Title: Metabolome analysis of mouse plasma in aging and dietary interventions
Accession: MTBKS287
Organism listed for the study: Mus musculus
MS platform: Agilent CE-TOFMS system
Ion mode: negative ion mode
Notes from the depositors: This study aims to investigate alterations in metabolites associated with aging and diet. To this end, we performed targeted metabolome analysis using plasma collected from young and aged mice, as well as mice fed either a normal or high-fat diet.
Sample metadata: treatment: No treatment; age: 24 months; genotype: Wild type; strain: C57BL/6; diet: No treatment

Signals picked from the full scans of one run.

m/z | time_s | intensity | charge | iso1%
77.023 | 1408 | 2.2e3 | - | -
60.148 | 1408 | 7.5e3 | - | -
58.625 | 1409 | 3.6e3 | - | -
144.991 | 1409 | 2.1e3 | - | -
61.756 | 1409 | 1.6e3 | - | -
61.701 | 1409 | 1.5e3 | - | -
60.918 | 1410 | 2.6e3 | - | -
120.530 | 1411 | 3.7e3 | - | -
61.445 | 1411 | 2.0e3 | - | -
119.516 | 1412 | 1.7e4 | - | -
106.021 | 1414 | 1.8e3 | - | -
61.573 | 1414 | 1.7e3 | - | -
60.356 | 1414 | 4.8e3 | - | -
77.996 | 1414 | 4.5e3 | - | -
118.211 | 1415 | 2.0e3 | - | -
60.337 | 1417 | 5.1e3 | - | -
59.959 | 1418 | 7.3e3 | - | -
92.369 | 1418 | 3.1e3 | - | -
60.310 | 1418 | 5.3e3 | - | -
121.509 | 1418 | 1.8e3 | - | -
118.236 | 1419 | 1.9e3 | - | -
92.133 | 1420 | 1.1e4 | - | -
92.162 | 1420 | 6.2e3 | - | -
60.374 | 1420 | 4.7e3 | - | -
92.560 | 1420 | 2.0e3 | - | -
121.734 | 1420 | 1.5e3 | - | -
696.028 | 1421 | 1.5e3 | - | -
60.854 | 1422 | 2.7e3 | - | -
62.028 | 1422 | 2.3e3 | - | -
92.638 | 1422 | 1.7e3 | - | -
106.017 | 1422 | 1.6e3 | - | -
120.766 | 1422 | 2.8e3 | - | -
94.991 | 1422 | 1.7e3 | - | -
124.040 | 1422 | 1.5e3 | - | -
60.202 | 1423 | 6.0e3 | - | -
58.937 | 1423 | 4.3e3 | - | -
120.702 | 1423 | 3.1e3 | - | -
120.542 | 1424 | 3.6e3 | - | -
60.618 | 1424 | 3.5e3 | - | -
123.992 | 1425 | 1.8e3 | - | -
61.281 | 1426 | 2.1e3 | - | -
60.509 | 1426 | 3.9e3 | - | -
92.481 | 1426 | 2.4e3 | - | -
61.308 | 1426 | 2.0e3 | - | -
118.565 | 1426 | 1.8e3 | - | -
58.892 | 1427 | 3.9e3 | - | -
60.112 | 1428 | 9.0e3 | - | -
121.214 | 1428 | 2.4e3 | - | -
121.349 | 1428 | 1.9e3 | - | -
60.320 | 1429 | 5.3e3 | - | -
61.163 | 1429 | 2.6e3 | - | -
118.135 | 1429 | 1.9e3 | - | -
144.991 | 1429 | 1.9e3 | - | -
121.445 | 1429 | 1.7e3 | - | -
118.927 | 1430 | 1.9e3 | - | -
58.758 | 1430 | 4.3e3 | - | -
60.913 | 1430 | 2.5e3 | - | -
61.482 | 1430 | 1.7e3 | - | -
118.857 | 1430 | 1.6e3 | - | -
121.753 | 1430 | 1.5e3 | - | -
61.441 | 1431 | 1.8e3 | - | -
61.765 | 1431 | 1.6e3 | - | -
124.035 | 1432 | 1.9e3 | - | -
118.679 | 1432 | 1.6e3 | - | -
60.184 | 1432 | 6.8e3 | - | -
92.336 | 1432 | 3.2e3 | - | -
144.996 | 1432 | 2.1e3 | - | -
682.021 | 1432 | 2.0e3 | - | -
150.043 | 1432 | 1.7e3 | - | -
60.292 | 1433 | 5.4e3 | - | -
61.637 | 1433 | 1.7e3 | - | -
118.648 | 1434 | 1.7e3 | - | -
62.028 | 1434 | 2.3e3 | - | -
61.372 | 1434 | 1.9e3 | - | -
60.496 | 1435 | 4.0e3 | - | -
92.258 | 1435 | 3.9e3 | - | -
120.984 | 1436 | 2.4e3 | - | -
58.691 | 1436 | 4.1e3 | - | -
58.892 | 1436 | 4.1e3 | - | -
60.945 | 1436 | 2.5e3 | - | -
91.036 | 1436 | 1.9e3 | - | -
77.023 | 1436 | 1.5e3 | - | -
58.856 | 1437 | 4.3e3 | - | -
120.473 | 1437 | 3.8e3 | - | -
60.772 | 1437 | 2.8e3 | - | -
61.162 | 1437 | 2.4e3 | - | -
194.989 | 1437 | 2.1e3 | - | -
61.308 | 1438 | 2.1e3 | - | -
118.971 | 1438 | 1.8e3 | - | -
123.994 | 1438 | 1.7e3 | - | -
92.302 | 1438 | 3.5e3 | - | -
121.285 | 1438 | 2.1e3 | - | -
61.518 | 1438 | 1.7e3 | - | -
120.441 | 1439 | 4.1e3 | - | -
118.933 | 1439 | 1.7e3 | - | -
61.591 | 1440 | 1.7e3 | - | -
92.492 | 1441 | 2.2e3 | - | -
118.812 | 1441 | 1.7e3 | - | -
682.030 | 1442 | 1.5e3 | - | -
59.608 | 1442 | 1.5e4 | - | -
65.997 | 1442 | 1.6e3 | - | -
60.220 | 1443 | 6.1e3 | - | -
61.582 | 1443 | 1.7e3 | - | -
121.573 | 1443 | 1.6e3 | - | -
92.191 | 1444 | 5.2e3 | - | -
58.847 | 1444 | 4.3e3 | - | -
60.596 | 1444 | 3.6e3 | - | -
92.133 | 1444 | 1.1e4 | - | -
60.632 | 1444 | 3.6e3 | - | -
59.932 | 1445 | 7.6e3 | - | -
60.537 | 1446 | 3.9e3 | - | -
60.464 | 1446 | 4.1e3 | - | -
61.113 | 1446 | 2.6e3 | - | -
60.908 | 1447 | 2.5e3 | - | -
119.561 | 1448 | 1.5e4 | - | -
119.733 | 1448 | 9.9e3 | - | -
120.173 | 1448 | 7.8e3 | - | -
120.856 | 1448 | 2.7e3 | - | -
58.490 | 1448 | 2.0e3 | - | -
119.516 | 1449 | 1.7e4 | - | -
194.988 | 1449 | 2.1e3 | - | -
118.097 | 1449 | 1.9e3 | - | -
61.153 | 1450 | 2.5e3 | - | -
180.080 | 1450 | 2.0e3 | - | -
118.432 | 1452 | 1.9e3 | - | -
118.375 | 1454 | 2.0e3 | - | -
59.895 | 1454 | 8.1e3 | - | -
94.016 | 1454 | 4.7e3 | - | -
120.702 | 1454 | 3.0e3 | - | -
60.935 | 1454 | 2.6e3 | - | -
59.832 | 1455 | 9.8e3 | - | -
60.754 | 1455 | 3.2e3 | - | -
121.554 | 1455 | 1.9e3 | - | -
124.035 | 1455 | 1.7e3 | - | -
61.824 | 1455 | 1.5e3 | - | -
60.329 | 1456 | 5.2e3 | - | -
58.967 | 1456 | 4.5e3 | - | -
62.062 | 1456 | 1.5e3 | - | -
60.166 | 1456 | 7.0e3 | - | -
58.941 | 1456 | 4.8e3 | - | -
61.719 | 1456 | 1.5e3 | - | -
60.292 | 1457 | 5.5e3 | - | -
58.713 | 1457 | 4.1e3 | - | -
61.646 | 1457 | 1.5e3 | - | -
60.627 | 1458 | 3.6e3 | - | -
121.221 | 1458 | 2.2e3 | - | -
121.508 | 1458 | 1.8e3 | - | -
60.311 | 1458 | 5.2e3 | - | -
60.690 | 1458 | 3.2e3 | - | -
61.245 | 1458 | 2.2e3 | - | -
194.989 | 1458 | 1.9e3 | - | -
118.933 | 1458 | 1.7e3 | - | -
94.991 | 1460 | 1.7e3 | - | -
682.022 | 1460 | 1.7e3 | - | -
60.121 | 1461 | 8.7e3 | - | -
60.184 | 1461 | 6.7e3 | - | -
92.342 | 1461 | 3.2e3 | - | -
120.638 | 1462 | 3.4e3 | - | -
121.176 | 1462 | 2.4e3 | - | -
77.023 | 1462 | 2.0e3 | - | -
61.359 | 1463 | 1.9e3 | - | -
121.496 | 1463 | 1.8e3 | - | -
60.591 | 1464 | 3.6e3 | - | -
118.831 | 1464 | 1.6e3 | - | -
60.500 | 1465 | 4.1e3 | - | -
58.843 | 1465 | 4.0e3 | - | -
194.989 | 1465 | 2.1e3 | - | -
121.419 | 1465 | 1.9e3 | - | -
92.448 | 1466 | 2.4e3 | - | -
92.626 | 1466 | 1.6e3 | - | -
60.374 | 1466 | 4.8e3 | - | -
118.324 | 1466 | 1.9e3 | - | -
118.933 | 1466 | 1.9e3 | - | -
121.355 | 1467 | 1.9e3 | - | -
61.409 | 1467 | 1.9e3 | - | -
58.887 | 1468 | 4.2e3 | - | -
120.236 | 1469 | 5.8e3 | - | -
60.763 | 1470 | 3.2e3 | - | -
121.393 | 1470 | 2.0e3 | - | -
118.034 | 1470 | 1.9e3 | - | -
61.774 | 1470 | 1.5e3 | - | -
144.996 | 1470 | 2.2e3 | - | -
106.021 | 1470 | 2.1e3 | - | -
61.719 | 1470 | 1.6e3 | - | -
180.029 | 1471 | 1.1e4 | - | -
118.337 | 1471 | 2.1e3 | - | -
59.896 | 1472 | 8.5e3 | - | -
58.794 | 1472 | 4.3e3 | - | -
194.984 | 1472 | 2.4e3 | - | -
61.696 | 1472 | 1.5e3 | - | -
59.630 | 1473 | 1.5e4 | - | -
120.173 | 1473 | 7.2e3 | - | -
137.047 | 1473 | 1.8e3 | - | -
92.291 | 1474 | 3.8e3 | - | -
92.190 | 1475 | 5.0e3 | - | -
58.972 | 1475 | 4.3e3 | - | -
61.113 | 1475 | 2.7e3 | - | -
118.774 | 1476 | 1.6e3 | - | -
60.211 | 1477 | 6.5e3 | - | -
194.988 | 1477 | 2.1e3 | - | -
